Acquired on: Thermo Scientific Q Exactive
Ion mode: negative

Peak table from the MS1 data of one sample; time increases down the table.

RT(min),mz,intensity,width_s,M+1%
12.21,242.052,1.0e5,28,-
12.21,185.112,9.3e4,11,-
12.21,227.005,5.2e4,10,-
12.23,156.027,2.4e5,39,-
12.23,401.115,2.2e5,24,-
12.23,222.059,1.2e5,17,-
12.23,134.047,1.1e5,12,-
12.23,343.065,9.1e4,32,-
12.23,251.097,8.8e4,11,-
12.25,196.061,3.7e5,29,-
12.25,365.146,1.8e5,22,-
12.25,185.046,1.5e5,6,-
12.25,185.039,1.2e5,7,-
12.25,174.037,1.2e5,36,-
12.25,222.054,8.5e4,26,-
12.25,131.034,7.8e4,7,-
12.25,200.087,6.6e4,11,-
12.25,75.028,5.7e4,7,-
12.25,72.017,5.5e4,12,-
12.25,92.023,5.4e4,18,-
12.27,215.033,4.2e5,13,-
12.27,259.076,4.1e5,32,-
12.27,267.079,3.5e5,36,-
12.27,105.004,2.4e5,11,-
12.27,184.153,2.0e5,8,-
12.27,223.157,1.9e5,14,-
12.27,219.009,1.9e5,25,-
12.27,371.390,1.6e5,6,-
12.27,277.087,1.4e5,24,-
12.27,116.034,1.4e5,17,-
12.27,218.043,1.2e5,17,-
12.27,205.051,1.2e5,39,-
12.27,331.182,1.1e5,7,-
12.27,368.149,1.0e5,18,-
12.27,353.149,8.4e4,15,-
12.27,136.103,8.3e4,15,-
12.27,73.996,8.2e4,24,-
12.27,154.124,5.8e4,15,-
12.27,90.046,5.6e4,6,-
12.30,479.259,3.3e5,31,-
12.30,334.127,2.9e5,26,-
12.30,225.054,2.8e5,22,-
12.30,185.048,1.6e5,19,-
12.30,247.946,1.5e5,29,-
12.30,200.020,1.4e5,12,-
12.30,301.152,1.3e5,17,-
12.30,85.029,1.1e5,11,-
12.30,402.161,1.0e5,14,-
12.30,270.092,9.8e4,21,-
12.30,181.054,8.9e4,37,-
12.30,543.192,4.6e4,17,-
12.30,258.073,4.0e4,11,-
12.32,281.107,4.0e5,21,16
12.32,72.993,3.9e5,19,-
12.32,219.046,2.8e5,24,-
12.32,249.068,1.1e5,35,-
12.32,150.056,8.9e4,24,-
12.32,372.160,7.7e4,18,-
12.32,326.097,7.3e4,12,-
12.32,244.214,6.1e4,19,-
12.34,104.062,3.6e5,22,-
12.34,167.134,3.1e5,24,-
12.34,119.035,2.8e5,26,13
12.34,120.045,2.6e5,18,-
12.34,89.015,2.6e5,18,-
12.34,105.072,2.5e5,22,-
12.34,71.013,2.3e5,24,-
12.34,223.155,2.1e5,29,-
12.34,184.151,2.0e5,18,-
12.34,151.059,1.9e5,18,-
12.34,211.072,1.8e5,25,-
12.34,371.385,1.7e5,22,-
12.34,217.029,1.7e5,29,-
12.34,165.059,1.6e5,14,-
12.34,230.078,1.4e5,17,-
12.34,136.102,9.9e4,15,-
12.34,484.243,8.6e4,22,-
12.34,112.040,7.1e4,126,-
12.34,397.156,6.8e4,11,-
12.34,154.122,6.3e4,18,-
12.37,117.033,4.0e5,21,-
12.37,215.033,3.5e5,15,-
12.37,243.090,3.1e5,22,-
12.37,222.944,2.3e5,24,-
12.37,99.027,1.9e5,19,-
12.37,76.028,1.9e5,18,-
12.37,130.041,1.9e5,21,-
12.37,152.055,1.8e5,18,-
12.37,242.087,1.7e5,17,-
12.37,171.066,1.5e5,18,-
12.37,327.088,1.4e5,26,-
12.37,93.038,1.1e5,14,-
12.37,480.262,8.8e4,11,-
12.37,164.055,4.2e4,10,-
12.39,316.171,3.9e5,22,-
12.39,186.077,3.6e5,21,-
12.39,365.139,3.4e5,19,-
12.39,101.061,3.1e5,200,-
12.39,88.039,3.0e5,17,-
12.39,370.931,2.8e5,12,-
12.39,86.051,2.7e5,21,-
12.39,367.153,2.4e5,24,-
12.39,564.232,2.3e5,15,-
12.39,278.118,2.3e5,18,-
12.39,232.076,1.7e5,21,-
12.39,143.035,1.7e5,19,-
12.39,159.077,1.7e5,22,-
12.39,275.108,1.6e5,22,-
12.39,350.155,1.4e5,24,-
12.39,382.145,1.1e5,14,-
12.39,88.035,4.1e4,10,-
12.41,102.046,4.4e5,19,-
12.41,369.153,3.7e5,19,-
12.41,77.015,3.6e5,41,-
12.41,113.024,2.8e5,24,-
12.41,228.082,2.4e5,17,-
12.41,229.066,2.3e5,17,-
12.41,413.115,2.0e5,15,-
12.41,156.066,1.9e5,11,-
12.41,161.045,1.9e5,21,-
12.41,453.162,1.6e5,22,-
12.41,107.042,1.6e5,14,-
12.41,307.113,1.6e5,15,-
12.41,138.056,1.3e5,14,-
12.41,287.090,1.1e5,7,-
12.41,116.025,1.0e5,18,-
12.41,308.128,9.4e4,15,-
12.41,279.058,8.6e4,21,-
12.41,226.083,8.2e4,7,-
12.41,147.048,7.5e4,19,-
12.41,215.015,4.4e4,26,-
12.41,433.159,4.1e4,22,-
12.44,430.177,1.8e5,14,-
12.44,243.082,1.7e5,24,-
12.44,201.071,1.5e5,20,-
12.44,393.141,1.5e5,39,-
12.44,159.085,1.1e5,11,-
12.44,199.055,1.1e5,17,-
12.44,168.066,1.0e5,20,-
12.44,343.074,7.7e4,26,-
12.44,107.053,7.6e4,13,-
12.44,103.031,7.5e4,15,-
12.44,91.003,7.4e4,14,-
12.44,301.123,7.3e4,8,-
12.44,106.013,7.3e4,11,-
12.44,379.384,6.9e4,13,-
12.44,89.016,6.5e4,17,-
12.46,169.070,4.3e5,19,-
12.46,212.068,3.7e5,27,-
12.46,121.032,2.8e5,21,-
12.46,152.046,2.2e5,23,-
12.46,261.092,1.9e5,19,-
12.46,373.125,1.7e5,14,-
12.46,564.224,1.6e5,18,-
12.46,136.024,1.4e5,18,-
12.46,75.063,1.3e5,10,-
12.46,108.029,1.2e5,31,-
12.46,378.909,1.2e5,26,-
12.46,214.072,1.1e5,22,-
12.46,305.023,8.3e4,18,-
12.46,138.067,7.2e4,25,-
12.46,563.229,5.9e4,22,-
12.48,183.060,3.1e5,28,-
12.48,221.159,2.6e5,7,-
12.48,377.138,2.0e5,18,-
12.48,317.117,1.6e5,22,-
12.48,114.056,1.0e5,22,-
12.48,256.236,8.4e4,39,-
12.48,267.000,7.4e4,13,-
12.48,185.041,6.8e4,11,-
12.48,345.161,6.4e4,7,-
12.48,102.028,6.0e4,15,-
12.48,72.009,5.7e4,8,-
12.51,92.007,3.2e5,13,-
12.51,137.027,1.1e5,20,-
12.51,166.998,1.1e5,14,-
12.51,116.035,9.2e4,8,-
12.51,158.082,8.5e4,8,-
12.51,387.025,4.4e4,7,-
12.51,165.041,4.3e4,11,-
12.53,134.036,1.2e5,37,-
12.53,379.379,1.0e5,31,-
12.53,166.026,7.2e4,17,-
12.53,376.135,5.1e4,14,-
12.53,92.043,4.1e4,25,-
12.55,143.023,3.5e5,21,-
12.55,400.155,5.7e4,10,-
12.55,210.999,5.1e4,23,-
12.55,151.062,4.3e4,19,-
12.55,157.070,4.0e4,89,-
12.58,72.993,3.4e5,16,-
12.58,262.123,1.4e5,10,-
12.58,134.047,1.3e5,156,-
12.58,298.099,1.1e5,10,-
12.58,145.030,1.0e5,16,-
12.58,322.144,9.8e4,13,-
12.58,93.034,8.4e4,152,-
12.58,165.050,6.9e4,51,-
12.58,118.030,5.1e4,142,-
12.58,134.866,5.0e4,32,-
12.58,380.153,4.6e4,11,-
12.60,244.113,4.3e5,24,-
12.60,197.040,1.7e5,23,-
12.60,74.015,9.4e4,31,-
12.60,475.133,6.4e4,14,-
12.60,331.097,6.2e4,8,-
12.60,325.118,5.0e4,9,-
12.60,122.025,4.2e4,31,-
12.60,119.009,4.1e4,16,-
12.60,96.009,4.0e4,89,-
12.62,289.050,1.3e5,11,-
12.62,168.041,9.9e4,21,-
12.62,247.948,7.6e4,23,-
12.62,147.039,5.3e4,48,-
12.62,158.033,4.8e4,17,-
12.65,285.001,1.3e5,14,-
12.65,132.868,1.2e5,42,-
12.65,346.116,6.2e4,10,-
12.65,377.130,6.2e4,11,-
12.67,245.043,4.5e5,9,5
12.67,186.103,2.6e5,55,12
12.67,118.969,6.4e4,30,-
12.67,392.141,5.5e4,10,-
12.69,236.045,6.8e4,19,-
12.69,116.112,6.7e4,11,-
12.69,173.082,4.6e4,12,-
12.69,183.004,4.5e4,119,-
12.72,116.972,1.8e5,48,-
12.72,102.056,1.5e5,20,-
12.72,106.041,6.7e4,36,-
12.72,225.026,4.0e4,30,-
12.74,135.045,2.3e5,150,-
12.74,234.048,2.0e5,20,-
12.74,326.049,4.1e4,20,-
12.77,261.067,3.2e5,20,-
12.77,246.056,1.1e5,22,-
12.77,219.037,1.0e5,26,-
12.79,185.157,5.4e4,19,-
12.82,119.947,8.4e4,41,-
12.82,233.053,4.9e4,22,-
12.84,140.963,8.1e4,23,-
12.86,157.050,4.1e4,107,-
12.94,162.960,4.4e4,35,-
12.99,130.134,4.2e4,34,-
13.01,105.989,4.6e5,99,-
13.06,359.125,3.2e5,12,16
13.06,197.054,1.5e5,9,-
13.06,200.029,1.1e5,7,-
13.06,301.135,1.1e5,7,-
13.06,97.041,1.0e5,9,-
13.06,116.031,4.2e4,13,-
13.08,381.107,4.5e4,15,-
13.08,116.032,4.4e4,22,-
13.13,145.014,3.3e5,15,5
13.13,232.979,8.2e4,68,-
13.13,173.957,4.5e4,68,-
13.16,154.947,2.3e5,69,-
13.16,159.066,4.8e4,91,-
13.18,357.109,1.4e5,10,23
13.18,263.012,4.1e4,56,-
13.21,115.004,3.0e5,7,-
13.21,181.009,1.7e5,38,-
13.21,140.964,1.0e5,23,-
13.21,381.009,6.9e4,15,-
13.21,143.021,6.4e4,91,-
13.23,143.991,1.7e5,35,-
13.23,246.981,1.4e5,34,-
13.23,145.062,6.5e4,22,-
13.23,270.942,5.2e4,31,-
13.23,101.981,5.0e4,34,-
13.26,99.006,3.5e5,95,-
13.26,223.020,1.8e5,55,-
13.26,204.970,1.4e5,34,-
13.26,299.006,1.4e5,18,-
13.26,256.995,1.3e5,25,-
13.26,283.028,1.1e5,21,-
13.26,90.971,8.2e4,31,-
13.26,338.998,5.7e4,16,-
13.26,286.974,5.4e4,31,-
13.26,365.031,5.2e4,13,-
13.26,322.967,4.5e4,15,-
13.28,132.982,1.7e5,66,-
13.28,313.931,1.0e5,28,-
13.28,141.070,1.0e5,19,-
13.28,202.029,8.3e4,69,-
13.33,140.963,9.8e4,13,-
13.33,127.001,4.4e4,98,-
13.35,145.050,2.7e5,23,-
13.35,234.976,1.4e5,74,-
13.35,222.036,1.3e5,24,-
13.35,282.057,1.1e5,24,-
13.35,358.043,6.4e4,11,-
13.35,342.065,5.4e4,17,-
13.35,186.052,5.0e4,7,-
13.35,236.971,4.7e4,72,-
13.35,298.022,4.2e4,22,-
13.35,252.978,4.1e4,30,-
13.35,262.028,4.0e4,7,-
13.35,245.997,3.9e4,10,-
13.38,88.040,2.0e5,13,-
13.38,202.033,6.6e4,24,-
13.38,178.006,5.5e4,22,-
13.38,303.055,5.0e4,19,-
13.40,176.009,1.8e5,21,-
13.40,201.071,1.7e5,22,-
13.40,216.019,1.2e5,23,-
13.40,398.123,1.0e5,23,-
13.40,141.071,8.7e4,14,-
13.40,302.119,6.9e4,19,-
13.40,116.035,6.4e4,57,-
13.40,369.993,6.4e4,21,-
13.40,417.080,5.9e4,19,-
13.40,422.113,5.8e4,19,-
13.40,220.996,5.0e4,76,-
13.43,127.897,3.1e5,44,-
13.43,303.131,1.9e5,20,-
13.43,400.131,1.9e5,16,16
13.43,276.040,1.6e5,19,-
13.43,281.073,1.5e5,21,-
13.43,341.094,1.3e5,20,-
13.43,208.934,1.2e5,74,-
13.43,158.043,1.2e5,26,-
13.43,335.077,1.0e5,16,-
13.43,260.062,9.6e4,21,-
13.43,250.981,9.4e4,39,-
13.43,319.099,8.9e4,17,-
13.43,317.129,8.6e4,16,-
13.43,174.008,8.1e4,26,-
13.43,476.117,6.1e4,16,-
13.43,293.028,5.7e4,21,-
13.43,75.029,5.3e4,65,-
13.43,287.104,4.9e4,7,-
13.43,425.123,4.3e4,26,-
13.43,541.171,4.1e4,13,-
13.43,335.062,4.1e4,23,-
13.43,148.906,4.1e4,79,-
13.45,147.946,1.7e5,126,-
13.45,275.056,1.1e5,17,-
13.45,214.039,8.2e4,24,-
13.45,149.944,7.8e4,69,-
13.45,256.086,6.5e4,26,-
13.45,394.114,6.3e4,16,-
13.45,188.056,6.1e4,7,-
13.45,275.065,5.8e4,16,-
13.45,535.154,4.6e4,13,-
13.45,336.060,4.1e4,16,-
13.47,171.066,8.3e4,40,-
13.47,76.012,8.0e4,99,-
13.47,212.834,5.8e4,20,-
13.47,127.076,4.0e4,50,-
13.50,305.079,3.2e5,13,11
13.50,162.068,1.7e5,10,-
13.50,285.120,1.7e5,10,-
13.50,385.131,1.5e5,14,-
13.50,237.109,1.0e5,17,-
13.50,221.030,6.9e4,39,-
13.50,427.164,6.9e4,9,-
13.50,349.119,6.7e4,10,-
13.50,441.193,6.6e4,11,-
13.50,204.032,6.1e4,19,-
13.50,214.833,5.6e4,20,-
13.50,161.045,5.5e4,16,-
13.50,103.957,4.4e4,99,-
13.50,233.991,4.4e4,17,-
13.52,249.016,2.2e5,14,-
13.52,215.837,2.2e5,54,-
13.52,350.122,1.8e5,11,-
13.52,246.041,1.5e5,17,-
13.52,338.004,1.3e5,16,-
13.52,304.052,1.3e5,19,-
13.52,376.110,1.2e5,20,-
13.52,217.836,8.4e4,54,-
13.52,316.052,7.6e4,20,-
13.52,446.118,7.1e4,11,-
13.52,174.040,4.9e4,6,-
13.52,100.040,4.9e4,16,-
13.52,127.040,4.2e4,143,-
13.52,327.061,4.1e4,13,-
13.55,293.016,1.1e5,20,-
13.57,118.041,2.8e5,87,-
13.57,77.015,2.4e5,44,-
13.57,210.931,5.3e4,74,-
13.57,74.988,4.7e4,28,-
13.59,196.994,2.6e5,69,-
13.59,160.025,1.7e5,9,-
13.59,111.020,1.1e5,146,-
13.59,94.030,1.1e5,9,-
13.59,116.035,8.0e4,48,-
13.59,332.111,5.8e4,7,-
13.59,232.924,4.8e4,59,-
13.62,118.010,4.5e5,7,-
13.62,182.009,1.1e5,9,-
13.64,129.056,4.3e5,147,-
13.64,195.088,3.8e5,9,-
13.64,199.055,5.4e4,11,-
13.66,286.102,2.5e5,9,-
13.66,334.177,1.8e5,11,19
13.66,247.990,1.1e5,40,-
13.66,100.004,7.1e4,126,-
13.66,147.030,6.8e4,17,-
